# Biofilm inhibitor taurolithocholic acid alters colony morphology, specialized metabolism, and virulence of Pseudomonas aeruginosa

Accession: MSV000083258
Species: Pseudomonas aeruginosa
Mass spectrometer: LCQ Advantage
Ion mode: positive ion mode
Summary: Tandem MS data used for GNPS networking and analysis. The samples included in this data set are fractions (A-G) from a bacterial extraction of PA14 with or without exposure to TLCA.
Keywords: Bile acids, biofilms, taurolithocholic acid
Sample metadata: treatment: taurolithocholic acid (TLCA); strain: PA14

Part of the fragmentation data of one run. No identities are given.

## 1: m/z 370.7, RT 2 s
(110.8 7) (113.0 9) (128.8 6) (146.7 7) (282.8 13) (353.5 12)
(354.8 100)

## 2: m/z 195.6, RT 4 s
(88.8 13) (120.7 5) (134.8 11) (137.1 5) (162.9 100) (163.8 70)
(168.7 5) (176.8 37) (180.6 30) (181.5 52)

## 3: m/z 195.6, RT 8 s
(80.9 6) (138.0 8) (163.0 100) (163.8 65) (164.5 6) (166.9 8)
(177.0 38) (177.7 5) (180.8 36) (181.7 7)

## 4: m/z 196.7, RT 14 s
(163.1 23) (163.8 100) (164.6 16) (181.0 5) (181.6 63) (182.5 4)

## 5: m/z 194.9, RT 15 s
(88.8 7) (137.8 16) (149.1 6) (161.7 100) (162.9 39) (166.8 10)
(177.1 23) (179.1 59) (179.8 76) (180.6 9)

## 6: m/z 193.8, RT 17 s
(104.7 7) (122.8 9) (161.8 49) (176.9 5) (178.8 17) (179.6 100)

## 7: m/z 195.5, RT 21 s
(83.5 16) (119.9 15) (138.0 13) (139.0 46) (162.2 23) (162.9 100)
(163.9 37) (177.0 27) (180.8 50) (181.5 25)

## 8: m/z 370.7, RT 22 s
(146.8 12) (256.3 6) (322.7 6) (353.2 12) (354.8 100)

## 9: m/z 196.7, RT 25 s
(161.8 8) (163.7 100) (164.6 8) (178.1 5) (179.0 13) (180.5 15)
(181.5 61) (182.8 15)

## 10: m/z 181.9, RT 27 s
(119.6 11) (123.0 28) (133.9 11) (148.9 19) (149.8 71) (162.8 36)
(164.2 20) (166.9 20) (167.7 100) (178.7 18)

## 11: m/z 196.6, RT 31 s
(132.6 4) (163.8 100) (164.7 5) (178.9 12) (180.2 4) (180.9 6)
(181.6 88)

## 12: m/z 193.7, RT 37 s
(82.9 5) (160.6 7) (161.7 49) (175.4 16) (178.8 7) (179.6 100)
(193.5 6)

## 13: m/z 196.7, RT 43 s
(163.7 100) (164.8 8) (181.4 53) (182.6 10)

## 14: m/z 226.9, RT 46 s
(80.8 13) (151.1 11) (164.8 27) (170.2 7) (178.7 22) (180.7 100)
(182.7 10) (190.8 8) (194.6 8) (208.9 38)

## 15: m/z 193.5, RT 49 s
(90.0 6) (144.7 5) (148.8 13) (160.6 16) (161.7 76) (162.8 7)
(163.7 4) (164.3 6) (174.5 6) (179.6 100)

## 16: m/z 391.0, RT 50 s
(112.5 10) (149.0 28) (149.7 12) (166.7 20) (171.5 14) (259.9 9)
(278.7 100) (318.5 41) (372.5 7) (376.6 15)

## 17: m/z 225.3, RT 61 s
(87.0 10) (96.8 17) (136.9 32) (148.8 9) (162.6 59) (169.0 40)
(178.9 100) (180.7 8) (207.0 14) (208.0 7)

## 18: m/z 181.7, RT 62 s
(105.0 5) (106.9 6) (120.5 6) (122.9 8) (147.0 6) (149.7 24)
(150.3 10) (151.8 23) (163.0 19) (167.7 100)

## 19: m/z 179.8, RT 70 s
(105.1 30) (119.5 12) (136.8 9) (147.7 50) (148.9 19) (149.5 100)
(151.1 19) (162.7 30) (165.6 40) (176.8 20)

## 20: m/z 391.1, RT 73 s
(148.3 28) (149.1 100) (166.9 94) (258.8 12) (260.6 18) (278.8 88)
(295.7 14) (310.3 91) (363.8 13) (369.0 15)

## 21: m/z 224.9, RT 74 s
(147.9 44) (162.4 34) (177.7 68) (178.8 100) (182.9 11) (192.9 13)
(195.6 54) (197.0 15) (206.2 13) (207.0 17)

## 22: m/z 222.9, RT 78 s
(138.9 14) (162.0 4) (175.7 5) (176.8 100) (190.8 12) (203.4 4)
(204.7 7) (208.1 12)

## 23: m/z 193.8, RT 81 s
(131.6 15) (156.7 5) (161.7 84) (175.9 4) (179.6 100)

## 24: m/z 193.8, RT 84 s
(131.7 9) (161.7 63) (178.9 10) (179.6 100)

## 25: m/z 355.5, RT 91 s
(269.2 23) (284.1 10) (284.7 100) (285.7 5) (326.5 20) (337.7 15)

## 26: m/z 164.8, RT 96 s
(101.7 6) (104.8 9) (107.1 17) (118.8 24) (131.7 44) (132.8 61)
(133.7 43) (134.5 15) (149.7 100) (150.6 55)

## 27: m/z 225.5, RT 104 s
(151.7 8) (162.7 36) (178.8 100) (192.7 9) (194.8 8) (195.7 9)
(196.4 7) (206.8 14) (209.0 14) (225.5 10)

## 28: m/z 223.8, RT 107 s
(139.0 7) (147.8 24) (160.8 8) (165.3 9) (175.7 7) (176.8 19)
(177.7 100) (191.6 13) (195.5 25) (204.4 7)

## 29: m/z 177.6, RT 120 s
(115.5 8) (116.6 22) (120.7 7) (132.0 16) (145.8 57) (147.7 70)
(163.6 100)

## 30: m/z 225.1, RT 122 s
(147.8 9) (148.8 32) (151.0 8) (162.8 67) (164.9 15) (177.7 23)
(178.8 100) (196.2 31) (207.0 8) (213.7 9)

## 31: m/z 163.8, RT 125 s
(104.9 8) (106.6 14) (117.8 14) (119.7 5) (130.7 11) (131.7 39)
(133.6 62) (148.7 6) (149.7 100)

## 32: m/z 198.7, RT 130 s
(80.9 8) (82.7 14) (93.1 9) (96.8 8) (162.6 21) (163.2 8)
(165.4 10) (166.8 14) (181.0 100) (188.0 26)

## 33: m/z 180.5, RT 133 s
(85.7 6) (92.8 4) (105.0 35) (122.6 29) (134.0 12) (134.7 15)
(162.8 100)

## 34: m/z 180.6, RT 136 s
(105.9 13) (120.7 15) (122.9 15) (134.6 6) (138.7 19) (148.6 10)
(152.9 10) (162.8 100) (163.5 6) (166.8 9)

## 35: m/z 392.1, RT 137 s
(149.0 100) (166.8 75) (243.7 84) (244.7 46) (251.1 23) (278.1 35)
(278.9 73) (296.5 33) (375.7 28) (381.8 37)

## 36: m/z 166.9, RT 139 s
(92.7 31) (104.8 30) (106.8 21) (119.9 33) (130.7 16) (134.6 100)
(138.9 10) (148.9 63) (152.7 94) (166.6 11)

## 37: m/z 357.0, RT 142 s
(129.9 11) (146.9 17) (183.0 8) (210.2 5) (210.9 33) (244.0 100)
(339.1 5)

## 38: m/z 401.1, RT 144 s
(186.9 18) (196.6 18) (197.9 12) (204.8 17) (254.1 23) (288.0 16)
(302.0 100) (324.4 17) (375.9 11) (383.1 19)

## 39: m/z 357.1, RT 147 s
(129.9 9) (146.9 31) (182.8 8) (210.9 51) (244.0 100) (340.0 8)

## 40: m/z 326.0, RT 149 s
(182.8 22) (210.9 100) (213.0 24)

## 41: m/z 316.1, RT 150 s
(170.8 14) (181.0 8) (198.9 100) (210.8 27) (214.9 25) (253.8 9)
(271.9 7) (286.2 7) (298.0 29) (302.6 6)

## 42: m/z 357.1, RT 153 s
(129.9 5) (146.9 30) (182.9 11) (210.9 42) (244.0 100) (339.0 9)
(339.9 6)

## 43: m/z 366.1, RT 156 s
(135.9 6) (184.8 5) (203.0 16) (232.9 32) (260.8 100) (278.9 22)
(348.0 53) (348.9 9)

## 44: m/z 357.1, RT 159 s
(130.0 9) (146.9 25) (182.8 9) (210.9 34) (243.3 5) (244.0 100)
(339.9 7)

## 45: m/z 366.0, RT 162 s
(135.9 13) (203.0 16) (232.9 28) (243.7 6) (260.9 100) (278.9 22)
(321.5 5) (330.9 5) (348.0 64) (349.0 11)

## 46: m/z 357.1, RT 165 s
(130.0 10) (146.9 26) (182.9 12) (210.9 52) (244.0 100) (339.0 9)
(340.0 10)

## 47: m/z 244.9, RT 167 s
(130.1 6) (146.9 16) (181.0 100) (226.9 24) (227.9 5)

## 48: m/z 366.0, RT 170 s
(136.0 9) (181.8 6) (203.0 28) (232.9 18) (260.9 100) (278.9 16)
(314.5 10) (316.6 6) (348.0 44) (348.8 9)

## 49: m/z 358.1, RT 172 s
(129.7 10) (146.9 19) (182.9 11) (210.1 6) (210.8 54) (244.0 100)
(245.0 18) (335.6 7) (339.0 8) (340.1 9)

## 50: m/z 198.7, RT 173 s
(110.8 10) (120.9 6) (124.8 36) (153.1 20) (163.0 7) (165.8 10)
(166.7 12) (179.8 11) (180.9 100) (182.9 10)

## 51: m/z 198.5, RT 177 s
(124.7 10) (149.5 9) (153.0 26) (161.9 10) (163.1 9) (165.7 6)
(169.9 5) (180.0 22) (180.9 100) (183.6 23)

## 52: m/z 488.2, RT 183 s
(147.0 11) (166.0 5) (216.8 7) (244.0 85) (244.9 37) (324.0 7)
(341.0 100) (341.9 9) (373.8 6) (385.2 8)

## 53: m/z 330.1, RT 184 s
(119.8 5) (166.8 9) (182.9 27) (209.9 7) (210.8 85) (217.0 58)
(243.1 5) (290.9 7) (311.9 100) (324.6 13)

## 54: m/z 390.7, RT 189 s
(112.9 19) (149.1 24) (166.8 56) (217.0 29) (244.8 100) (278.6 59)
(340.1 24) (346.2 24) (373.0 30) (381.0 23)

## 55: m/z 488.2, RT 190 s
(147.0 8) (216.9 22) (227.1 6) (243.0 6) (244.1 60) (244.9 50)
(321.1 5) (341.0 100) (442.0 8) (470.9 10)

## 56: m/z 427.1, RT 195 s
(182.7 15) (210.8 45) (216.9 12) (307.9 5) (314.0 100) (409.1 25)

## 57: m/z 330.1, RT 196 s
(125.8 6) (181.9 7) (182.9 6) (198.9 5) (210.8 100) (216.9 53)
(243.2 16) (293.9 5) (311.9 70) (321.9 5)

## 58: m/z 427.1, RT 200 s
(182.8 11) (210.9 73) (217.0 15) (308.0 9) (314.0 100) (409.0 21)

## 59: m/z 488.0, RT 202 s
(146.9 6) (216.9 16) (226.0 4) (244.0 79) (244.9 62) (318.1 9)
(341.1 100) (341.9 19) (359.5 5) (471.3 5)

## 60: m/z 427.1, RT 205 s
(182.7 14) (198.9 5) (210.9 70) (216.9 25) (308.0 6) (314.0 100)
(365.0 4) (409.0 22)

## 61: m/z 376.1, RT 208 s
(244.9 20) (260.9 8) (265.9 4) (266.8 23) (312.1 14) (339.7 5)
(358.0 100)

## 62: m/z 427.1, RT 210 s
(182.9 9) (210.8 50) (216.9 27) (308.0 8) (314.0 100) (391.1 5)
(409.0 24)

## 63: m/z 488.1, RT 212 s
(146.9 10) (216.9 17) (243.2 6) (244.0 100) (244.9 77) (340.9 85)
(341.9 14) (374.1 4) (470.1 13)

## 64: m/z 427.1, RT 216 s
(182.8 16) (210.8 63) (217.0 18) (307.9 13) (314.0 100) (391.4 6)
(409.1 17)

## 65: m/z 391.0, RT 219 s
(129.8 39) (146.9 59) (149.1 79) (166.7 34) (216.9 53) (244.0 63)
(244.9 100) (278.5 37) (318.0 19) (374.0 26)

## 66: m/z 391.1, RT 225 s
(147.0 63) (149.1 55) (166.8 18) (216.8 16) (243.8 67) (244.8 100)
(260.5 18) (278.7 38) (352.0 11) (372.9 22)

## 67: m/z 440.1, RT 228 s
(194.9 50) (210.9 18) (211.9 44) (212.8 17) (229.9 20) (325.0 47)
(327.0 100) (343.0 11) (395.0 11) (423.0 22)

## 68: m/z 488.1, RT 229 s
(146.9 9) (216.8 6) (244.1 32) (244.8 48) (341.0 100) (341.8 9)
(378.0 7) (399.1 5) (442.2 5) (469.9 12)

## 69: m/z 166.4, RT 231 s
(72.1 27) (87.0 14) (104.8 49) (107.1 29) (120.1 26) (134.6 40)
(148.6 39) (151.5 34) (152.6 100) (166.8 64)

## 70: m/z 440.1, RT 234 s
(194.9 25) (195.9 10) (210.9 26) (211.9 55) (212.8 23) (229.9 53)
(324.9 73) (326.9 100) (343.1 22) (422.3 11)

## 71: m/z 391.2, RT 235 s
(112.6 9) (146.9 36) (149.1 61) (166.8 27) (217.0 12) (244.0 52)
(244.8 100) (260.6 13) (278.6 30) (363.9 12)

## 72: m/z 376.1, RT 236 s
(155.0 4) (219.4 4) (227.3 4) (244.9 21) (260.9 6) (267.0 7)
(311.9 10) (340.0 4) (358.0 100) (359.1 7)

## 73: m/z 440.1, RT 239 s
(194.9 40) (210.8 25) (211.8 60) (212.9 39) (229.9 32) (325.0 43)
(326.4 13) (327.0 100) (343.0 24) (423.0 16)

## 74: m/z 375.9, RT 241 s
(181.4 5) (244.9 27) (260.9 11) (266.8 24) (312.0 16) (337.7 6)
(340.0 10) (358.0 100) (359.2 11)

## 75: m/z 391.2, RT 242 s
(146.9 71) (149.1 96) (166.9 60) (216.8 34) (244.1 92) (245.0 100)
(248.3 25) (278.9 58) (373.2 17) (389.2 35)

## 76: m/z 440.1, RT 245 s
(194.9 40) (196.0 12) (211.0 23) (211.9 50) (212.8 21) (229.9 28)
(309.8 14) (325.0 58) (327.0 100) (343.0 19)

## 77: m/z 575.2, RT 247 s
(216.8 8) (225.7 23) (244.9 13) (313.1 7) (323.1 9) (331.0 67)
(428.1 100) (470.1 28) (471.1 11) (557.3 11)

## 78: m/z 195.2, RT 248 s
(137.8 78) (149.0 13) (162.8 55) (166.9 17) (176.4 61) (180.5 100)
(185.9 8) (192.6 5) (194.8 68)

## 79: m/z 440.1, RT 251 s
(194.9 52) (210.9 22) (211.9 48) (212.9 25) (229.8 25) (309.8 13)
(324.9 40) (326.9 100) (343.0 26) (423.0 18)

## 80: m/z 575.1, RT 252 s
(216.0 8) (225.7 14) (244.9 14) (313.0 14) (331.1 85) (428.1 100)
(428.8 10) (459.3 12) (470.1 41) (557.1 31)

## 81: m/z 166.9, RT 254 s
(104.8 16) (108.6 4) (120.5 10) (134.7 27) (148.1 8) (148.8 54)
(152.5 100)

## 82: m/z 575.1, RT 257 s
(226.1 19) (244.8 27) (312.9 15) (331.0 68) (332.1 14) (428.1 100)
(429.0 13) (470.1 33) (557.1 18) (558.1 20)

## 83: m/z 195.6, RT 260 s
(83.9 29) (92.7 39) (132.7 34) (135.9 25) (137.9 42) (163.2 56)
(176.6 29) (180.6 24) (181.5 55) (195.2 100)

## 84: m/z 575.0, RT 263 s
(216.7 10) (225.8 20) (233.9 16) (244.7 14) (313.0 29) (316.8 8)
(331.0 100) (428.1 88) (470.0 37) (538.9 14)

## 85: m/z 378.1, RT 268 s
(124.9 7) (181.7 10) (196.8 65) (214.5 8) (261.0 8) (262.3 8)
(279.0 100) (329.5 20) (348.8 8) (359.0 16)

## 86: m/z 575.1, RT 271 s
(225.9 19) (244.8 27) (313.1 14) (322.9 8) (331.0 100) (342.0 7)
(428.1 90) (442.1 20) (470.0 33) (557.1 8)

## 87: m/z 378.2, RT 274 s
(168.8 8) (181.7 35) (196.0 10) (196.9 95) (197.8 15) (218.2 8)
(230.1 9) (244.3 8) (278.9 100) (360.1 16)

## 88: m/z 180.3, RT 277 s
(84.9 5) (99.0 5) (123.0 34) (134.8 10) (151.0 7) (151.7 5)
(162.0 5) (162.8 100) (165.4 22) (166.7 14)

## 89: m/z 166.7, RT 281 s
(104.9 56) (120.1 10) (134.7 35) (138.8 10) (146.2 6) (148.8 45)
(149.9 6) (151.4 15) (152.6 100) (166.8 22)

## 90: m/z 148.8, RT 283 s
(116.7 100) (120.7 15) (130.7 13) (134.1 46) (134.7 36)

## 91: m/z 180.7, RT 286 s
(104.8 44) (106.4 11) (122.9 79) (134.7 7) (138.8 10) (148.6 69)
(154.5 7) (162.8 100) (166.6 72) (180.6 12)

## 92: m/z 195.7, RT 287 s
(116.9 6) (134.9 8) (138.0 8) (150.7 7) (162.7 22) (163.7 98)
(177.0 19) (178.9 45) (180.5 27) (181.5 100)

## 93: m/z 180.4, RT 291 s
(92.1 6) (105.0 18) (120.9 11) (122.9 6) (138.1 5) (148.8 10)
(153.0 10) (160.6 7) (162.9 100) (165.8 17)

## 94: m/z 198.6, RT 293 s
(126.8 34) (138.4 38) (165.8 60) (166.7 50) (167.8 46) (179.4 100)
(180.6 33) (181.3 54) (183.5 60) (198.5 35)

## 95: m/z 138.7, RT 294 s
(67.0 13) (68.8 33) (92.8 5) (93.9 7) (96.8 13) (120.8 100)
(124.8 6) (138.6 34)

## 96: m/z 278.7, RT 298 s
(166.8 18) (202.7 8) (203.9 23) (204.6 100) (218.6 7) (220.5 5)
(232.6 6) (261.0 8) (263.5 19) (267.6 5)

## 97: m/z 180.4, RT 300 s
(104.7 7) (108.8 5) (134.9 12) (149.0 4) (162.7 100) (163.8 4)
(166.5 42)

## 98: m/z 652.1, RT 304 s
(194.9 5) (296.0 4) (314.0 49) (419.2 6) (427.1 22) (533.8 7)
(599.0 5) (617.1 19) (634.2 100)

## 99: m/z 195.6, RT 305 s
(132.7 33) (138.0 42) (150.9 25) (162.9 52) (163.8 41) (176.9 100)
(177.9 24) (180.5 65) (181.5 67) (195.2 66)

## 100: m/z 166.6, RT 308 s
(86.8 7) (104.8 41) (130.7 10) (134.8 69) (138.8 28) (148.7 22)
(149.4 5) (150.1 5) (151.8 11) (152.6 100)

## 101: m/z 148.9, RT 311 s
(84.7 14) (102.6 5) (116.7 100) (130.8 33) (134.5 82) (138.5 17)

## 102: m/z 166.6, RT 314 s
(119.7 6) (121.0 9) (124.9 5) (133.9 9) (134.6 32) (148.0 9)
(148.9 21) (151.7 13) (152.6 100) (166.5 6)

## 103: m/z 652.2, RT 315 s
(296.0 18) (314.0 57) (321.4 4) (339.0 7) (391.1 5) (419.0 5)
(427.1 9) (617.2 18) (634.3 100) (635.0 15)

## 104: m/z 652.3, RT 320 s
(216.9 5) (296.1 11) (314.0 55) (338.9 6) (426.9 6) (537.0 11)
(605.1 6) (617.2 36) (634.3 100) (635.2 15)

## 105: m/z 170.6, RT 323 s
(68.9 9) (70.9 16) (78.8 9) (100.8 10) (134.5 13) (137.6 13)
(152.1 63) (152.8 100) (155.9 10) (157.8 11)

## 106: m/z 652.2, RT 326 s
(296.1 4) (314.0 49) (390.4 6) (408.9 4) (427.1 18) (488.1 12)
(617.2 39) (632.1 5) (634.3 100) (635.2 5)

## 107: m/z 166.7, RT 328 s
(104.9 17) (120.3 13) (133.2 4) (134.7 35) (140.6 5) (148.7 23)
(152.5 100)

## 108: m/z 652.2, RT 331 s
(296.1 4) (313.9 90) (339.2 19) (418.9 7) (427.1 16) (617.1 28)
(634.3 100)

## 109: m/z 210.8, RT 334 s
(103.3 11) (133.0 13) (140.9 11) (149.0 100) (150.0 14) (175.1 10)
(178.9 11) (182.8 10) (192.9 11) (193.6 15)

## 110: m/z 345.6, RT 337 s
(212.9 36) (241.6 21) (285.9 35) (295.1 92) (296.1 25) (301.2 31)
(301.9 28) (314.6 100) (327.8 42) (337.4 21)

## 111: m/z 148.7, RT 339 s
(104.9 7) (107.1 6) (116.6 100) (130.3 16) (130.9 20) (134.5 97)
(137.2 7) (138.4 17) (148.5 12)

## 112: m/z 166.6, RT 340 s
(104.9 18) (125.0 6) (133.7 5) (134.7 27) (148.7 32) (151.8 13)
(152.6 100) (166.8 10)

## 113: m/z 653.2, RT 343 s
(217.1 7) (295.9 10) (314.0 61) (315.0 13) (338.9 11) (427.2 17)
(617.2 33) (618.2 11) (634.3 100) (635.3 59)

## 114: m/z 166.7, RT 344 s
(104.8 20) (107.1 5) (134.7 20) (138.9 5) (148.6 25) (149.9 10)
(152.5 100) (166.4 9)

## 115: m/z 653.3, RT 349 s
(295.9 9) (314.0 88) (315.0 9) (419.0 10) (427.1 24) (617.1 52)
(618.2 15) (634.2 100) (635.3 63) (636.2 7)

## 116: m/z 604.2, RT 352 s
(229.0 18) (293.2 14) (326.0 30) (358.1 14) (359.9 27) (373.0 13)
(489.1 100) (512.3 14) (581.7 28) (585.2 13)

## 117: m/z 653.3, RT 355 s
(314.0 42) (315.1 18) (419.0 8) (420.0 5) (427.0 25) (428.0 13)
(617.1 16) (618.2 21) (634.2 55) (635.2 100)

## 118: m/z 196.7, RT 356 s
(119.0 5) (124.0 5) (163.7 100) (164.7 14) (167.2 6) (168.9 36)
(178.7 28) (180.8 9) (181.5 74) (188.0 6)
